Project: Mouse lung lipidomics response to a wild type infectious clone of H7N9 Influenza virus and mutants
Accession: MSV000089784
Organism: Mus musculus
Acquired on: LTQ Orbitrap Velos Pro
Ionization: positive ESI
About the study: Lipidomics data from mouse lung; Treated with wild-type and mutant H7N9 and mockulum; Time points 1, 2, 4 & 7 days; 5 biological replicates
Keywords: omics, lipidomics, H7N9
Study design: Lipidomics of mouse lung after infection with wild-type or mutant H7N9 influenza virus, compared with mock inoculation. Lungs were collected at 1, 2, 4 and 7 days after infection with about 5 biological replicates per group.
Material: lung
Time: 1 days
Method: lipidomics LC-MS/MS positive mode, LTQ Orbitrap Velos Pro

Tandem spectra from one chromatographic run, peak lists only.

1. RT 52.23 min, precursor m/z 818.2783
237.166=2
267.068=5
281.019=38
297.136=5
341.083=10
355.087=29
371.113=30
429.081=53
445.182=24
503.074=100
519.177=18
633.563=2
676.720=6
677.693=4
725.148=3
739.992=6
741.176=51
755.206=33

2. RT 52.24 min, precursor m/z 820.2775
281.122=39
282.043=18
283.025=25
355.051=25
372.141=22
429.165=33
430.141=27
431.168=50
446.093=18
447.187=26
503.080=34
504.102=47
505.109=100
521.211=17
742.210=17
743.290=95
757.308=52
761.553=40

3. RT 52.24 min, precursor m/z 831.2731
93.070=2
103.872=2
125.000=5
146.982=68
184.073=100
185.077=6
232.849=2
339.289=4
340.290=2
478.328=2
515.255=3
625.513=4
626.526=2
647.500=19
648.502=9
660.539=2
668.352=2
798.152=2

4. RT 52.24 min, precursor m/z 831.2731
184.087=5
478.366=2
479.351=1
574.411=2
645.649=1
646.592=1
647.560=13
648.625=9
770.781=7
771.565=100
772.554=54
773.536=2
812.693=9
813.638=6

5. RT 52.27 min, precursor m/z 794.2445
110.117=7
111.044=7
149.045=14
184.073=100
192.787=7
237.080=16
238.081=9
239.075=12
285.009=10
322.001=7
356.069=9
357.067=28
358.069=9
363.047=9
626.766=8
735.525=10

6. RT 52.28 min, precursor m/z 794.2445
283.151=9
355.155=6
357.120=10
373.088=13
430.272=8
431.119=16
432.195=10
433.155=7
447.176=9
448.207=6
504.172=8
505.172=32
506.263=16
507.183=26
523.270=7
652.609=6
745.117=100
759.256=33

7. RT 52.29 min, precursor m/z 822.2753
184.025=23
281.064=18
282.953=29
357.064=19
429.112=26
430.106=16
431.124=32
432.091=20
433.076=27
447.201=27
504.233=18
505.160=68
506.125=56
507.166=79
745.160=100
759.257=51
762.525=33
763.599=22

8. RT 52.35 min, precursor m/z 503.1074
124.999=2
147.066=9
149.045=100
163.015=2
167.055=21
184.073=2
221.084=19
239.095=12
264.269=5
281.051=69
283.031=3
299.062=81
326.966=14
341.018=12
344.977=46
359.029=18
415.037=28
443.256=5

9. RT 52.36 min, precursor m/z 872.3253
184.044=52
297.162=14
502.427=37
503.435=23
615.347=23
636.651=17
687.677=70
688.564=16
741.278=14
777.197=17
811.802=73
812.654=100
813.635=53
828.745=21
836.650=14
838.653=14
853.979=24
854.701=96

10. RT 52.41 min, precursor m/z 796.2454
184.003=13
283.137=13
373.135=7
431.150=8
432.171=12
433.107=17
448.131=7
449.185=8
505.134=10
506.204=20
507.189=34
508.219=22
509.113=17
523.250=7
737.546=100
746.366=23
747.233=81
761.240=42

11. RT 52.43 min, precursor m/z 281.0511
104.973=5
109.137=5
123.102=5
137.101=5
153.002=5
185.215=4
199.033=4
207.120=9
221.173=34
223.174=4
235.153=11
236.232=4
239.200=5
245.217=15
253.146=7
263.133=100
264.186=14
264.949=11

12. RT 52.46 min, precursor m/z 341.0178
91.058=1
324.987=37
341.018=100

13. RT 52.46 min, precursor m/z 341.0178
73.045=3
109.130=3
111.058=3
123.095=3
137.121=2
253.118=2
266.320=2
267.146=5
281.116=14
283.178=2
285.237=7
299.248=4
305.235=3
322.221=6
323.279=15
324.971=100
325.998=17
326.981=2

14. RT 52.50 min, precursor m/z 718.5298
184.006=11
185.035=1
549.528=6
575.536=9
576.636=14
577.542=100
578.262=5
700.615=2

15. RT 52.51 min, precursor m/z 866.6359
183.995=4
562.252=3
627.745=3
664.220=4
680.722=4
681.616=100
690.613=3
725.681=7
748.692=3
781.643=16
784.684=3
790.750=3
806.533=11
807.595=17
808.659=18
830.578=3
848.629=30
849.697=4

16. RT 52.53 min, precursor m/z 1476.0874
700.570=3
717.644=26
718.643=60
732.647=13
744.542=20
758.641=100
759.697=36
760.629=4
772.651=5
773.645=7
875.585=3
916.705=3
941.752=45
942.718=73
1330.360=3
1335.345=3
1417.170=3
1459.224=4

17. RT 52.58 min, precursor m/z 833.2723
183.966=100
185.084=8
355.146=7
356.064=6
361.355=3
522.472=3
552.377=3
566.168=2
647.561=4
648.688=6
649.689=5
772.504=15
773.516=82
774.489=30
780.647=4
797.688=2
814.602=6
815.676=7

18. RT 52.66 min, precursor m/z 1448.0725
666.659=21
689.946=19
690.580=100
704.638=17
728.545=20
742.661=13
758.732=83
772.738=18
782.622=32
798.639=13
847.658=14
877.648=14
941.967=16
1185.837=27
1294.254=24
1395.327=20
1404.955=18
1430.056=33

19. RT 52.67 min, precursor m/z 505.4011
184.093=28
281.095=86
282.030=41
283.028=100
283.996=12
343.065=18
381.376=8
417.091=53
418.090=16
424.338=10
445.496=12
447.386=13
459.381=15
460.416=44
469.729=15
487.423=97
488.352=20
489.136=20

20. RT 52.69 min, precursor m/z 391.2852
113.085=32
148.973=87
167.000=22
233.260=1
261.123=20
279.112=100
279.963=2
331.296=2
346.189=1
373.347=5

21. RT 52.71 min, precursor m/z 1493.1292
732.603=33
733.615=73
734.608=87
735.675=54
747.727=9
748.713=11
749.688=7
758.622=58
759.615=100
760.614=78
761.619=34
772.649=9
773.650=13
774.640=12
775.638=7
917.608=9
943.742=6
1434.210=15

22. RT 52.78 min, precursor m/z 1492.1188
732.586=54
733.627=89
734.623=65
746.692=9
747.616=12
748.613=7
758.654=72
759.616=100
760.595=64
772.633=10
773.639=13
774.720=8
916.704=7
917.735=5
941.766=4
942.688=4
943.683=5
1433.159=13

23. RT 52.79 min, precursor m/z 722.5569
125.000=2
146.982=3
184.074=100
185.077=25
186.078=11
361.274=1
576.508=1
598.490=4
722.561=3

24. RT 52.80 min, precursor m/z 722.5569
184.005=100
185.012=30
186.012=12
359.278=7
361.278=2
362.258=25
364.254=17
576.609=2
597.565=3
598.525=42
599.167=2
663.605=1
677.599=2
704.542=9
705.596=2

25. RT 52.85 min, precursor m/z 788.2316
95.086=4
120.966=33
125.000=3
145.998=4
164.008=45
184.073=100
185.077=8
186.078=5
203.179=2
339.290=15
355.069=2
441.237=2
463.222=5
603.533=8
625.519=20
647.500=86
665.514=3
745.480=5

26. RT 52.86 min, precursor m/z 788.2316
183.988=13
185.008=2
186.038=2
266.996=2
355.039=7
371.058=11
429.065=4
445.100=6
603.568=22
647.557=97
648.397=2
665.553=7
728.535=4
729.552=2
744.575=4
745.491=100
746.420=2
770.536=4

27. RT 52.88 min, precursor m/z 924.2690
207.100=3
250.930=2
265.031=1
281.055=5
295.111=2
318.224=2
341.134=10
355.081=19
371.240=14
429.169=32
445.268=12
577.244=4
651.101=2
667.176=4
685.060=3
736.439=2
889.119=100
890.697=2

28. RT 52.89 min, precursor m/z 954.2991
281.111=27
283.209=14
299.200=10
340.999=12
355.102=32
356.010=35
357.125=25
371.008=43
372.220=12
429.148=34
430.060=47
431.101=45
445.161=9
447.235=13
504.484=10
519.166=10
889.786=9
891.141=100

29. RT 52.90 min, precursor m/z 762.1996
120.966=2
125.000=4
164.007=2
184.073=100
185.077=30
186.078=24
187.081=3
223.063=2
225.043=1
281.051=2
285.010=3
299.062=2
301.059=1
355.071=4
356.071=1
357.066=4
361.028=1
621.486=4

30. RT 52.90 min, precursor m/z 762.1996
184.025=100
184.990=37
186.027=27
266.966=10
355.040=48
356.031=28
357.010=53
371.069=59
372.095=36
373.069=61
429.183=14
431.050=23
445.078=31
446.160=21
447.109=39
577.527=9
621.568=22
719.555=24

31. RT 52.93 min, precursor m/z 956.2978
283.015=34
342.222=32
355.194=45
357.176=45
358.208=38
371.198=21
373.279=24
375.225=30
429.098=70
430.100=49
431.114=93
432.162=94
433.104=29
446.097=24
447.215=53
613.728=18
653.244=26
893.336=100

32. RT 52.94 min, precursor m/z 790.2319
184.047=12
355.093=3
371.146=3
373.215=1
429.105=3
445.171=2
503.160=5
550.515=2
604.649=1
605.629=31
648.645=14
649.598=100
650.252=3
741.216=5
746.549=11
747.576=4
755.285=2
772.699=1

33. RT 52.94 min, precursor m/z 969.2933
343.404=19
353.273=40
523.036=13
895.680=11
951.335=40
953.242=100
960.650=55

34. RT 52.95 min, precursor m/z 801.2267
184.049=100
502.415=12
616.601=12
617.732=10
629.569=46
630.596=39
659.651=40
660.618=58
673.031=16
740.766=17
741.646=57
742.599=62
743.643=48
757.602=22
758.560=22
782.672=62
783.590=57
784.659=10

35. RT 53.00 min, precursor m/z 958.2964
267.151=33
282.094=36
342.987=60
355.350=46
356.112=56
357.163=59
358.017=39
359.283=72
360.235=38
372.445=64
431.182=61
432.168=49
433.187=78
447.201=54
448.262=39
508.261=36
894.523=44
895.316=100

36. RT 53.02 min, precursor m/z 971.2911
371.277=22
416.010=24
527.523=17
593.554=31
638.136=27
695.372=20
747.203=25
754.455=40
772.454=44
830.213=26
847.709=33
911.776=100
912.638=68
929.872=16
936.351=34
952.785=39
953.635=58
955.173=33

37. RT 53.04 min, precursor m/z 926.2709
282.074=4
354.983=9
356.167=5
357.082=12
371.234=3
373.054=8
429.025=17
430.035=4
431.124=9
445.097=3
447.020=5
521.095=6
579.228=4
669.294=4
889.492=3
890.196=7
891.178=100
891.990=3

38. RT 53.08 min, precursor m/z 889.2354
283.038=20
355.044=13
629.542=22
703.689=36
704.712=45
790.547=15
801.639=14
802.694=13
804.566=52
806.784=45
807.620=100
828.853=24
829.637=58
830.672=58
831.711=21
847.099=12
870.827=40
871.558=56

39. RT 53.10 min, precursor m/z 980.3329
341.018=14
355.111=22
429.180=75
503.135=43
601.665=19
647.445=15
681.580=14
698.221=20
714.535=16
883.128=13
920.462=34
921.648=17
936.585=18
943.977=13
961.701=18
962.548=100
963.264=23
964.047=13

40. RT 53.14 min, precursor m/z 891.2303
560.319=18
567.410=21
630.712=16
655.543=16
662.662=18
705.727=26
706.731=91
739.464=22
780.777=17
788.004=31
806.672=24
831.695=69
832.613=18
835.546=45
859.479=26
872.820=33
873.728=100
882.071=36

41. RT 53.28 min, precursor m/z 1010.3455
503.197=17
504.362=36
577.663=19
628.738=32
635.802=26
771.675=18
784.566=24
806.755=21
869.733=18
907.187=26
938.935=25
947.853=17
951.046=32
954.773=17
974.555=30
980.329=22
991.946=100
992.719=59

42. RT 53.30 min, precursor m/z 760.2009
184.072=100
185.021=18
185.978=3
266.987=2
355.076=13
371.078=14
429.135=2
445.214=1
497.477=2

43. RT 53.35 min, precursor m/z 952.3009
207.037=3
267.050=11
281.075=12
297.003=7
324.949=5
341.055=17
349.203=3
355.045=63
358.761=4
371.168=19
429.096=100
445.164=29
503.161=18
519.150=10
577.339=4
651.227=3
712.855=3
889.180=29

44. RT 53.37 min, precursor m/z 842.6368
184.032=6
306.051=2
544.321=1
557.430=1
655.587=8
656.619=12
657.579=100
658.617=2
659.612=4
701.538=19
737.510=1
742.734=1
750.669=1
757.569=1
783.482=48
784.597=6
824.537=11
825.614=2

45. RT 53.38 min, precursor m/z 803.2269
183.979=92
382.148=15
383.176=21
549.571=32
564.197=17
618.455=29
638.129=37
661.594=31
675.051=15
677.552=32
679.499=22
743.600=58
744.505=51
745.518=65
759.542=43
760.556=29
784.625=100
785.694=70

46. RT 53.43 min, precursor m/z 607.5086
135.096=2
161.135=2
211.141=2
261.261=3
267.287=3
277.257=2
279.249=68
280.093=2
281.280=2
291.233=2
309.213=3
311.362=3
495.356=8
551.308=100
552.080=6
572.667=5
589.557=13
590.542=23

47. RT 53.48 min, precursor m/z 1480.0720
690.557=18
720.599=50
721.614=91
722.665=39
733.624=8
734.661=18
735.648=9
736.627=8
747.593=13
758.565=50
759.607=100
760.640=62
772.476=7
773.637=10
774.594=11
790.568=21
904.667=7
1421.280=15

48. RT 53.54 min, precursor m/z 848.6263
183.990=29
476.361=12
532.334=16
566.401=22
605.712=13
651.625=19
663.624=38
665.463=12
707.728=21
767.802=13
785.705=19
788.777=19
789.564=32
790.647=23
803.535=19
805.699=10
830.597=100
831.716=25

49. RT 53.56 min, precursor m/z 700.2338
206.938=5
223.060=14
266.992=4
281.005=5
297.104=6
341.026=3
355.038=42
364.266=3
371.069=100
429.060=24
445.069=93
445.697=3
503.087=3
519.200=16
559.597=6
593.284=3
681.648=4
682.600=9

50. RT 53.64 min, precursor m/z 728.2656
371.065=5
445.142=5
487.270=41
488.254=13
545.589=10
546.586=6
547.584=23
548.586=8
565.642=9
566.629=3
607.566=10
608.670=5
629.537=100
630.549=66
631.524=3
668.625=12
669.518=69
710.615=3

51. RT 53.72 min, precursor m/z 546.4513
139.152=2
168.996=2
184.042=4
264.258=21
267.044=2
291.310=2
300.313=2
423.302=2
447.322=63
459.259=2
465.392=3
483.381=8
487.412=2
488.471=3
501.343=12
510.438=2
528.541=36
529.743=100

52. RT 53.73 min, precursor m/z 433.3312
85.091=27
99.087=15
127.063=53
141.065=61
148.986=15
208.989=5
210.920=5
275.108=100
289.094=90
293.154=26
307.174=25
318.929=4
320.956=32
322.948=26
345.140=7
414.394=4
415.357=13
416.386=5

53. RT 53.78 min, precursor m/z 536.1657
147.066=5
149.045=58
167.056=12
221.085=14
223.064=11
225.043=4
239.095=6
281.052=85
283.031=1
297.083=1
299.062=100
326.966=7
341.018=12
344.977=23
355.070=3
359.029=16
415.037=50
503.108=3

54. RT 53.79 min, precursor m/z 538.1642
149.045=99
150.044=13
151.042=26
167.056=18
221.085=15
223.066=13
281.052=71
282.052=34
283.049=81
299.062=85
300.063=41
301.059=100
343.016=14
344.976=13
346.975=32
361.027=23
416.038=12
417.035=84

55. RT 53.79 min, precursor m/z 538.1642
281.070=9
282.042=5
283.071=13
504.281=2
505.164=40
520.269=6
521.143=100
521.759=5

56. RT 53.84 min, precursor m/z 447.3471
85.094=15
99.088=14
141.085=73
149.002=4
167.059=1
289.096=100
289.922=1
307.157=32
430.385=1
431.182=4

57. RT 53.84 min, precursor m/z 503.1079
147.066=9
149.045=100
167.055=19
218.214=1
221.085=21
225.042=2
239.095=10
264.268=2
281.051=65
283.030=1
299.062=78
326.967=13
341.018=13
344.977=45
359.029=20
362.285=1
399.000=2
415.037=40

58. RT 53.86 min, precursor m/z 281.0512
248.988=1
251.003=1
265.020=19
266.999=5
281.052=100

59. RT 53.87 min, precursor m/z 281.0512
123.033=19
155.162=8
165.045=7
179.070=7
183.195=7
203.089=5
219.119=5
223.155=8
224.253=7
227.171=5
235.106=6
239.247=9
245.179=18
253.195=6
262.210=19
263.228=100
264.140=9
265.046=9

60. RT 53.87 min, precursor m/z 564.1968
251.176=12
298.216=10
342.100=9
365.446=10
423.405=15
424.124=8
445.096=56
445.697=13
475.143=13
476.074=37
490.276=14
504.361=15
518.605=20
519.344=46
534.667=13
545.570=45
546.516=100
547.474=39

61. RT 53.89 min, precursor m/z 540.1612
149.045=64
150.044=15
151.042=47
281.052=25
282.052=22
283.049=76
284.049=28
285.046=30
299.062=25
300.062=25
301.059=100
302.060=37
303.056=39
346.974=20
348.972=19
417.035=24
418.035=18
419.033=66

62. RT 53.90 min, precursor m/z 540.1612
281.038=3
282.020=3
283.024=12
284.035=4
285.024=5
506.223=2
507.119=37
522.193=6
523.160=100

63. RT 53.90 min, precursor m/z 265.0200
81.092=13
111.097=8
124.076=6
127.073=7
155.088=8
161.161=13
165.185=18
176.117=8
177.139=21
189.177=17
195.072=7
205.040=19
207.151=17
219.180=13
237.211=15
246.303=9
247.213=100
248.223=11

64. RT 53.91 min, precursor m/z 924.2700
362.414=12
429.098=20
503.164=18
503.948=14
519.264=22
577.068=23
627.280=15
644.712=14
671.618=15
686.956=16
700.634=12
739.590=21
743.649=15
759.185=13
783.585=20
880.908=14
889.327=100
906.493=63

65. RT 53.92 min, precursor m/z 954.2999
281.075=39
340.993=36
355.116=46
356.132=23
356.992=25
371.165=44
429.185=38
430.140=41
431.116=100
445.189=56
447.215=23
520.362=36
612.763=25
630.679=34
653.268=33
891.389=50
936.050=44
936.759=56

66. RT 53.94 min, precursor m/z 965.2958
331.227=31
389.157=35
520.504=20
535.688=21
642.611=26
657.764=25
673.575=34
678.942=19
687.788=20
795.565=26
835.730=23
902.821=21
906.686=27
929.857=38
933.772=32
946.811=55
947.901=100
948.816=34

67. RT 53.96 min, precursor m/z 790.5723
184.036=100
480.433=3
550.369=13
605.594=86
606.553=2
648.600=4
649.566=45
730.599=8
731.525=4
732.590=2
746.554=3
747.563=4
772.589=2

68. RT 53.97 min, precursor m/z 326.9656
98.984=2
311.942=1
326.966=100

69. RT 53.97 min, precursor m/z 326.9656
95.080=2
102.041=2
123.044=3
149.043=2
156.171=3
175.060=17
215.117=2
231.077=3
235.190=2
248.258=2
251.060=100
252.131=4
253.121=3
267.192=4
284.347=3
285.339=3
309.377=15
310.146=3

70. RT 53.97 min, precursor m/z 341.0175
91.059=1
106.998=1
122.004=1
261.123=1
264.052=1
279.951=1
324.987=35
326.963=1
341.018=100

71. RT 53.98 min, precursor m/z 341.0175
95.088=6
137.183=4
152.064=4
158.957=5
267.110=5
277.237=4
279.255=5
281.250=22
282.254=4
285.038=17
296.236=8
299.285=19
305.138=10
323.187=50
324.325=10
324.972=100
326.034=61
326.936=5

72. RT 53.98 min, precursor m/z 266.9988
96.928=33
98.097=51
104.101=32
130.104=38
140.844=35
167.838=32
174.087=28
183.116=47
197.132=62
211.150=92
242.141=33
249.989=59
250.978=60
253.796=34
256.958=49
258.923=100

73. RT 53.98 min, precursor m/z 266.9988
81.101=10
84.109=7
123.117=20
143.084=19
153.115=8
157.143=12
169.185=37
191.164=9
196.097=5
203.249=7
209.185=7
211.222=13
221.230=19
225.214=18
231.158=9
239.157=8
249.085=100
250.014=22

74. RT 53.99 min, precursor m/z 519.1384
147.065=8
149.045=79
167.056=16
221.084=13
223.064=9
225.044=7
239.095=7
281.051=95
283.029=1
299.062=100
326.968=9
341.018=12
344.180=1
344.977=41
355.071=2
359.028=13
399.005=2
415.037=23
